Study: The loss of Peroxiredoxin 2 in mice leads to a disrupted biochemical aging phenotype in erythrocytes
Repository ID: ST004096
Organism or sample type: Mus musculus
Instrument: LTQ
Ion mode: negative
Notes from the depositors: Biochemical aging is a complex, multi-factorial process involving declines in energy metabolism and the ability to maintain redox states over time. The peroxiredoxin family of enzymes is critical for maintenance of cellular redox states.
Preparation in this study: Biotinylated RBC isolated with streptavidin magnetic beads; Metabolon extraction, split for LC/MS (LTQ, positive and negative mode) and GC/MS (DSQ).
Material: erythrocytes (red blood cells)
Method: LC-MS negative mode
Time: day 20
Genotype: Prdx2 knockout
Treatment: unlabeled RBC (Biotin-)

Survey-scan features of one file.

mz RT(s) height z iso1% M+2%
150.3 59 1.5e4 - - -
360.2 59 1.4e3 - - -
275.0 59 1.5e3 - - -
127.2 60 1.6e4 - - -
321.2 61 1.5e3 - - -
316.5 62 2.0e3 - - -
208.1 62 1.5e3 - - -
218.4 62 1.4e3 - - -
226.2 62 1.5e3 - - -
200.1 63 3.1e3 - - -
244.2 63 1.7e3 - - -
224.1 63 5.1e3 - - -
434.1 63 4.7e3 - - -
328.7 65 1.6e3 - - -
239.1 66 2.6e3 - - -
663.0 66 1.7e3 1 31 -
220.1 66 1.3e3 - - -
212.3 66 7.3e3 - - -
201.1 66 3.4e3 - - -
235.0 66 2.2e3 - - -
251.0 66 2.0e3 - - -
631.1 66 2.0e3 1 26 -
326.4 66 1.7e3 - - -
302.3 67 3.2e3 - - -
341.1 67 2.9e3 1 33 28
246.9 67 2.1e3 - - -
221.1 67 1.7e3 - - -
331.1 67 1.3e3 - - -
167.1 67 6.9e3 - - -
338.1 67 4.6e3 1 28 -
325.1 67 3.0e3 - - -
422.9 67 2.7e3 1 35 18
156.2 67 2.2e3 - - -
530.8 67 1.5e3 - - -
148.2 68 7.1e3 - - -
196.2 68 4.4e3 - - -
195.0 68 2.4e3 - - -
160.2 68 2.3e3 - - -
134.4 69 5.6e3 - - -
257.2 69 1.5e3 - - -
381.1 70 3.0e3 - - -
329.1 70 1.3e3 - - -
330.2 71 1.6e3 - - -
493.0 71 1.5e3 - - -
911.1 71 1.6e3 - - -
271.1 73 1.9e3 - - -
330.7 73 1.8e3 - - -
293.1 73 1.3e3 - - -
235.0 73 2.0e3 - - -
267.2 74 1.5e3 - - -
180.1 75 6.5e3 - - -
302.0 75 1.5e3 - - -
242.1 76 6.5e3 - - -
236.1 76 4.4e3 - - -
326.1 76 3.3e3 - - -
566.2 76 2.0e3 - - -
252.0 76 1.4e3 - - -
214.1 76 5.1e3 - - -
533.0 76 1.9e3 - - -
264.2 76 1.7e3 - - -
355.1 76 1.6e3 - - -
375.0 76 1.3e3 - - -
181.1 77 5.2e3 - - -
748.2 77 2.4e3 1 37 -
267.9 77 1.7e3 - - -
396.8 77 2.1e3 - - -
696.3 78 1.4e3 - - -
682.1 79 7.5e3 - - -
993.7 79 6.6e3 1 26 -
699.6 79 2.3e3 1 40 -
683.8 79 2.3e3 1 19 -
697.8 79 1.9e3 1 44 -
220.1 79 1.7e3 - - -
761.1 79 1.3e3 1 28 -
350.2 79 3.2e3 - - -
692.1 79 2.5e3 - - -
226.4 79 1.5e3 - - -
274.2 80 1.2e4 1 14 -
224.1 80 4.5e3 - - -
267.2 80 1.5e3 - - -
300.4 80 1.4e3 - - -
156.3 81 2.1e3 - - -
342.9 81 1.5e3 - - -
289.0 82 4.3e3 1 26 -
279.1 82 4.0e3 1 23 -
286.7 82 2.8e3 1 23 -
306.0 82 2.6e3 - - -
278.0 82 2.3e3 - - -
375.2 82 1.5e3 - - -
309.2 82 1.5e3 - - -
466.0 82 8.0e3 - - -
144.3 82 5.6e3 - - -
407.0 82 4.5e3 1 27 -
262.0 82 1.4e3 - - -
222.8 83 1.1e4 - - -
328.9 83 2.1e3 - - -
316.8 83 2.0e3 - - -
240.3 83 1.8e3 - - -
398.0 83 1.4e3 - - -
670.1 84 2.7e3 1 36 20
